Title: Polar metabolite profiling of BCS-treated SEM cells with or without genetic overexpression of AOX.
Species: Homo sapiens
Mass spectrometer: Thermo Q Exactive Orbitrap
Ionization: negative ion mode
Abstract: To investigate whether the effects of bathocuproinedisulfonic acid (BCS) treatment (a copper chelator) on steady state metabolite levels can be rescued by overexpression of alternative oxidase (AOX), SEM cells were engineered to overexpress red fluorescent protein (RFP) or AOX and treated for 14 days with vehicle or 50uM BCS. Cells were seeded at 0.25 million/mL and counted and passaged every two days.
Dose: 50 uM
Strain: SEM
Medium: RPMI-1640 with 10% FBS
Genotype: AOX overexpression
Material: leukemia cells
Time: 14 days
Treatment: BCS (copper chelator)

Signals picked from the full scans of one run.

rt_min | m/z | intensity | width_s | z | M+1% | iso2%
2.24 | 413.064 | 3.6e5 | 6 | 1 | 20 | 9
2.24 | 366.063 | 2.7e5 | 6 | 1 | 18 | -
2.24 | 322.073 | 2.2e5 | 6 | - | - | -
2.24 | 170.028 | 8.2e4 | 26 | - | - | -
2.24 | 299.044 | 6.7e4 | 19 | - | - | -
2.24 | 127.040 | 5.7e4 | 9 | - | - | -
2.24 | 258.921 | 5.5e4 | 12 | - | - | -
2.24 | 154.015 | 5.3e4 | 10 | - | - | -
2.27 | 681.047 | 9.6e4 | 6 | 1 | 39 | -
2.27 | 96.977 | 9.0e4 | 19 | - | - | -
2.27 | 268.065 | 6.6e4 | 9 | - | - | -
2.27 | 111.045 | 6.1e4 | 19 | - | - | -
2.29 | 514.284 | 1.4e5 | 6 | 1 | 36 | -
2.29 | 171.103 | 9.0e5 | 15 | - | - | -
2.29 | 157.087 | 3.9e5 | 63 | - | - | -
2.29 | 122.007 | 3.2e5 | 14 | - | - | -
2.29 | 318.985 | 2.4e5 | 6 | - | - | -
2.29 | 449.048 | 2.0e5 | 5 | 1 | 18 | -
2.29 | 179.055 | 1.8e5 | 23 | - | - | -
2.29 | 145.087 | 1.7e5 | 10 | - | - | -
2.29 | 185.028 | 1.6e5 | 7 | - | - | -
2.29 | 150.020 | 1.6e5 | 6 | - | - | -
2.29 | 175.098 | 1.3e5 | 6 | - | - | -
2.29 | 187.134 | 1.1e5 | 9 | - | - | -
2.29 | 207.012 | 1.1e5 | 7 | - | - | -
2.29 | 149.042 | 1.0e5 | 21 | - | - | -
2.29 | 547.956 | 9.2e4 | 7 | - | - | -
2.29 | 746.564 | 9.1e4 | 30 | - | - | -
2.29 | 161.046 | 6.4e4 | 6 | - | - | -
2.29 | 123.008 | 6.0e4 | 10 | - | - | -
2.29 | 130.017 | 5.9e4 | 7 | - | - | -
2.29 | 274.000 | 5.8e4 | 6 | - | - | -
2.31 | 561.970 | 2.5e5 | 7 | - | - | -
2.32 | 277.029 | 6.2e5 | 4 | 1 | 11 | -
2.32 | 279.992 | 6.1e5 | 4 | 1 | 12 | -
2.32 | 276.011 | 5.9e5 | 6 | 2 | 26 | -
2.32 | 158.986 | 5.3e5 | 6 | - | - | -
2.32 | 197.012 | 4.8e5 | 6 | - | - | -
2.32 | 206.004 | 4.6e5 | 4 | - | - | -
2.32 | 178.984 | 3.3e5 | 9 | - | - | -
2.32 | 200.979 | 2.8e5 | 6 | - | - | -
2.32 | 257.981 | 2.3e5 | 6 | - | - | -
2.32 | 163.076 | 2.2e5 | 7 | - | - | -
2.32 | 277.010 | 2.2e5 | 4 | 2 | 36 | -
2.32 | 241.085 | 1.8e5 | 3 | - | - | -
2.32 | 176.035 | 1.6e5 | 6 | - | - | -
2.32 | 127.076 | 1.4e5 | 46 | - | - | -
2.32 | 112.986 | 1.4e5 | 27 | - | - | -
2.32 | 154.087 | 1.3e5 | 9 | - | - | -
2.32 | 423.965 | 1.2e5 | 4 | - | - | -
2.32 | 270.044 | 1.1e5 | 4 | - | - | -
2.32 | 173.082 | 1.1e5 | 66 | - | - | -
2.32 | 178.981 | 1.1e5 | 9 | - | - | -
2.32 | 172.106 | 1.0e5 | 13 | - | - | -
2.32 | 285.126 | 9.9e4 | 4 | - | - | -
2.32 | 172.958 | 9.8e4 | 12 | - | - | -
2.32 | 425.081 | 9.7e4 | 3 | - | - | -
2.32 | 381.092 | 7.5e4 | 4 | - | - | -
2.32 | 553.030 | 6.9e4 | 4 | - | - | -
2.32 | 197.082 | 6.6e4 | 21 | - | - | -
2.32 | 241.108 | 6.3e4 | 4 | - | - | -
2.32 | 229.108 | 6.1e4 | 4 | - | - | -
2.32 | 225.113 | 6.0e4 | 4 | - | - | -
2.32 | 152.035 | 5.9e4 | 23 | - | - | -
2.32 | 336.996 | 5.6e4 | 9 | - | - | -
2.33 | 443.038 | 3.0e5 | 4 | 1 | 19 | -
2.33 | 560.993 | 2.1e5 | 3 | - | - | -
2.33 | 258.171 | 1.5e5 | 6 | - | - | -
2.33 | 529.997 | 1.2e5 | 5 | 1 | 13 | -
2.33 | 545.973 | 1.1e5 | 6 | 1 | 57 | -
2.33 | 480.974 | 8.1e4 | 6 | - | - | -
2.33 | 244.155 | 7.2e4 | 3 | - | - | -
2.33 | 315.181 | 5.2e4 | 6 | - | - | -
2.33 | 399.048 | 5.2e4 | 4 | - | - | -
2.34 | 214.145 | 1.0e6 | 4 | - | - | -
2.34 | 143.980 | 6.8e5 | 6 | - | - | -
2.34 | 126.996 | 5.9e5 | 6 | - | - | -
2.34 | 490.881 | 4.4e5 | 4 | - | - | -
2.34 | 173.118 | 4.0e5 | 6 | - | - | -
2.34 | 183.103 | 3.7e5 | 7 | - | - | -
2.34 | 256.155 | 3.4e5 | 3 | - | - | -
2.34 | 306.985 | 2.9e5 | 7 | - | - | -
2.34 | 515.981 | 2.9e5 | 4 | 1 | 19 | -
2.34 | 185.082 | 2.5e5 | 59 | - | - | -
2.34 | 187.098 | 2.0e5 | 26 | - | - | -
2.34 | 646.987 | 2.0e5 | 4 | 1 | 27 | 7
2.34 | 169.087 | 1.9e5 | 66 | - | - | -
2.34 | 199.098 | 1.6e5 | 39 | - | - | -
2.34 | 549.950 | 1.6e5 | 3 | - | - | -
2.34 | 237.052 | 1.6e5 | 3 | - | - | -
2.34 | 165.067 | 1.5e5 | 6 | - | - | -
2.34 | 254.698 | 1.3e5 | 4 | 3 | 39 | -
2.34 | 302.990 | 1.3e5 | 4 | - | - | -
2.34 | 237.134 | 1.3e5 | 4 | - | - | -
2.34 | 421.017 | 1.3e5 | 4 | - | - | -
2.34 | 159.103 | 1.2e5 | 41 | - | - | -
2.34 | 232.024 | 1.2e5 | 4 | - | - | -
2.34 | 242.013 | 1.1e5 | 3 | - | - | -
2.34 | 142.986 | 1.1e5 | 7 | - | - | -
2.34 | 526.165 | 9.5e4 | 4 | - | - | -
2.34 | 149.061 | 9.3e4 | 4 | - | - | -
2.34 | 125.097 | 9.3e4 | 30 | - | - | -
2.34 | 215.093 | 8.9e4 | 19 | - | - | -
2.34 | 464.302 | 8.7e4 | 4 | - | - | -
2.34 | 201.077 | 8.5e4 | 12 | - | - | -
2.34 | 373.992 | 8.0e4 | 5 | - | - | -
2.34 | 117.056 | 6.9e4 | 36 | - | - | -
2.34 | 435.033 | 6.7e4 | 15 | - | - | -
2.34 | 461.041 | 6.2e4 | 5 | - | - | -
2.34 | 167.108 | 6.2e4 | 24 | - | - | -
2.34 | 514.672 | 6.1e4 | 5 | 1 | 53 | -
2.34 | 522.237 | 5.3e4 | 11 | 2 | 76 | -
2.34 | 229.959 | 5.2e4 | 4 | - | - | -
2.36 | 519.068 | 6.3e5 | 7 | 1 | 30 | 10
2.36 | 394.965 | 6.2e5 | 6 | 1 | 18 | 10
2.36 | 260.029 | 5.2e5 | 6 | 2 | 31 | -
2.36 | 577.123 | 9.0e4 | 6 | 1 | 37 | -
2.36 | 346.980 | 5.2e4 | 8 | - | - | -
2.37 | 131.071 | 1.5e5 | 44 | - | - | -
2.37 | 536.095 | 1.2e5 | 6 | - | - | -
2.37 | 541.050 | 9.8e4 | 5 | 1 | 17 | -
2.37 | 429.022 | 8.8e4 | 6 | 1 | 16 | -
2.37 | 243.160 | 7.8e4 | 6 | - | - | -
2.37 | 230.986 | 5.6e4 | 33 | - | - | -
2.39 | 258.921 | 9.4e4 | 12 | - | - | -
2.39 | 125.061 | 7.3e4 | 45 | - | - | -
2.39 | 167.038 | 6.9e4 | 17 | - | - | -
2.39 | 722.516 | 5.1e4 | 8 | - | - | -
2.42 | 93.034 | 3.3e5 | 21 | - | - | -
2.42 | 146.025 | 9.6e4 | 45 | - | - | -
2.42 | 116.035 | 7.5e4 | 48 | - | - | -
2.42 | 213.150 | 7.4e4 | 20 | - | - | -
2.42 | 169.123 | 5.6e4 | 14 | - | - | -
2.44 | 178.928 | 1.3e5 | 18 | - | - | -
2.44 | 112.988 | 1.0e5 | 42 | - | - | -
2.44 | 148.945 | 8.3e4 | 18 | - | - | -
2.44 | 151.001 | 5.8e4 | 14 | - | - | -
2.47 | 148.987 | 2.0e5 | 11 | - | - | -
2.47 | 172.991 | 1.3e5 | 11 | - | - | -
2.47 | 113.061 | 8.7e4 | 38 | - | - | -
2.47 | 127.040 | 6.5e4 | 32 | - | - | -
2.47 | 154.015 | 5.5e4 | 9 | - | - | -
2.49 | 115.004 | 8.5e4 | 38 | - | - | -
2.49 | 86.025 | 6.0e4 | 8 | - | - | -
2.52 | 178.984 | 4.3e5 | 24 | - | - | -
2.52 | 110.025 | 1.5e5 | 105 | - | - | -
2.52 | 137.024 | 1.3e5 | 32 | - | - | -
2.54 | 151.981 | 1.4e5 | 21 | - | - | -
2.54 | 96.977 | 7.7e4 | 14 | - | - | -
2.54 | 92.025 | 6.7e4 | 27 | - | - | -
2.54 | 171.012 | 6.5e4 | 11 | - | - | -
2.54 | 133.087 | 6.0e4 | 18 | - | - | -
2.56 | 396.947 | 6.8e4 | 14 | - | - | -
2.57 | 179.003 | 2.9e5 | 51 | - | - | -
2.57 | 182.987 | 1.7e5 | 17 | - | - | -
2.57 | 136.017 | 8.8e4 | 15 | - | - | -
2.57 | 100.985 | 7.4e4 | 47 | - | - | -
2.57 | 605.970 | 7.2e4 | 15 | - | - | -
2.57 | 293.196 | 6.4e4 | 5 | - | - | -
2.57 | 462.994 | 5.7e4 | 5 | - | - | -
2.57 | 768.556 | 5.5e4 | 6 | - | - | -
2.57 | 191.020 | 5.2e4 | 6 | - | - | -
2.59 | 148.988 | 2.3e5 | 12 | - | - | -
2.59 | 93.001 | 9.7e4 | 30 | - | - | -
2.59 | 187.061 | 9.4e4 | 41 | - | - | -
2.59 | 200.174 | 8.9e4 | 50 | - | - | -
2.59 | 170.991 | 8.4e4 | 38 | - | - | -
2.59 | 139.994 | 7.4e4 | 18 | - | - | -
2.59 | 182.010 | 6.9e4 | 14 | - | - | -
2.59 | 161.046 | 6.7e4 | 32 | - | - | -
2.59 | 302.990 | 6.0e4 | 5 | - | - | -
2.59 | 728.563 | 5.6e4 | 14 | - | - | -
2.59 | 422.944 | 5.6e4 | 15 | - | - | -
2.61 | 381.981 | 5.7e5 | 15 | 1 | 17 | 13
2.62 | 149.000 | 2.9e5 | 26 | - | - | -
2.62 | 148.999 | 2.1e5 | 17 | - | - | -
2.62 | 185.112 | 1.5e5 | 95 | - | - | -
2.62 | 262.974 | 1.2e5 | 17 | - | - | -
2.62 | 96.977 | 7.1e4 | 6 | - | - | -
2.62 | 163.985 | 5.6e4 | 15 | - | - | -
2.62 | 88.040 | 5.5e4 | 8 | - | - | -
2.62 | 337.331 | 5.3e4 | 5 | - | - | -
2.64 | 173.046 | 6.6e4 | 21 | - | - | -
2.64 | 138.990 | 6.2e4 | 15 | - | - | -
2.64 | 372.066 | 6.0e4 | 21 | - | - | -
2.64 | 398.970 | 5.5e4 | 23 | - | - | -
2.67 | 120.009 | 3.7e5 | 20 | - | - | -
2.67 | 99.045 | 8.0e4 | 51 | - | - | -
2.67 | 123.045 | 7.6e4 | 17 | - | - | -
2.67 | 96.999 | 6.7e4 | 18 | - | - | -
2.67 | 518.931 | 5.1e4 | 30 | - | - | -
2.69 | 136.994 | 1.2e6 | 23 | - | - | -
2.69 | 178.984 | 4.6e5 | 17 | - | - | -
2.69 | 135.971 | 1.1e5 | 59 | - | - | -
2.69 | 133.016 | 7.4e4 | 9 | - | - | -
2.69 | 228.205 | 6.3e4 | 11 | - | - | -
2.71 | 371.066 | 1.4e5 | 103 | - | - | -
2.71 | 221.945 | 5.1e4 | 5 | - | - | -
2.72 | 88.004 | 1.4e5 | 98 | - | - | -
2.72 | 127.004 | 8.4e4 | 6 | - | - | -
